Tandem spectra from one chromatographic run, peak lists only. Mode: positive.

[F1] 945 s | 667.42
large (> 15 %): m/z 282.23, 285.15, 386.98, 457.79, 471.55, 475.50, 528.76, 605.19, 624.95
small (≤ 15 %): m/z 374.35, 621.41

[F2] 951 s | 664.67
large (> 15 %): m/z 234.22, 238.72, 283.88, 355.70, 359.57, 376.99, 397.74, 404.33, 417.05, 426.44, 427.49, 604.07, 632.29, 646.49, 647.13, 648.72, 650.22, 660.54

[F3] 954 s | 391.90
large (> 15 %): m/z 148.83, 166.60, 260.34, 278.65
small (≤ 15 %): m/z 112.55, 149.88, 162.81, 167.83, 180.57, 254.20, 258.60, 259.51, 277.79, 279.71, 376.89

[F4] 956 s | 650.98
large (> 15 %): m/z 334.62, 355.01, 364.63, 412.08, 593.92, 604.79, 651.10
small (≤ 15 %): m/z 378.63, 479.31, 492.57, 619.12, 632.99, 641.59

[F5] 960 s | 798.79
large (> 15 %): m/z 397.78, 602.91, 694.85, 727.03, 741.15, 797.02, 799.04
small (≤ 15 %): m/z 346.51, 677.12, 739.02, 770.59

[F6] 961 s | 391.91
large (> 15 %): m/z 148.85, 166.63, 260.29, 278.64
small (≤ 15 %): m/z 112.41, 149.90, 162.79, 167.72, 180.51, 257.46, 259.02, 277.71, 279.70, 372.97, 378.25

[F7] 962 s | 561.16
large (> 15 %): m/z 242.00, 256.26, 276.71, 318.23, 321.52, 343.59, 382.76, 411.57, 414.26, 431.33, 444.75, 497.13, 514.10, 520.69, 530.28, 533.06, 556.00, 556.97

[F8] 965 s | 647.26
large (> 15 %): m/z 265.13, 271.57, 288.63, 341.66, 348.16, 352.39, 394.69, 488.88, 534.60, 554.10, 579.72, 631.11, 631.77, 637.73
small (≤ 15 %): m/z 375.21, 445.09, 515.55, 610.09

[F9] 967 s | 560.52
large (> 15 %): m/z 317.97, 332.42, 340.38, 343.85, 392.04, 401.58, 431.99, 434.30, 441.97, 449.15, 479.20, 493.83, 505.83, 514.20, 517.98, 542.81, 545.17, 555.27

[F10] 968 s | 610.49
large (> 15 %): m/z 312.17, 319.64, 346.73, 354.79, 377.57, 386.42, 474.62, 491.87, 497.07, 522.33, 523.39, 565.85, 576.55, 593.84
small (≤ 15 %): m/z 213.88, 238.70, 298.08, 541.53

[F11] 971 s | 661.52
large (> 15 %): m/z 320.38, 321.39, 342.54, 426.70, 432.40, 457.55, 465.71, 555.71, 563.40, 585.52, 598.06, 616.35, 617.23, 630.06, 647.22, 655.58
small (≤ 15 %): m/z 503.29, 602.69

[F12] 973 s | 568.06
large (> 15 %): m/z 174.80, 227.31, 270.08, 311.31, 318.84, 369.41, 406.73, 411.05, 414.86, 424.83, 456.28, 469.35, 493.27, 507.90, 515.24, 524.87, 550.36, 563.35

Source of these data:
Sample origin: Pseudomonas aeruginosa
Instrument: LCQ Advantage
This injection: treatment: untreated; strain: PA14
Data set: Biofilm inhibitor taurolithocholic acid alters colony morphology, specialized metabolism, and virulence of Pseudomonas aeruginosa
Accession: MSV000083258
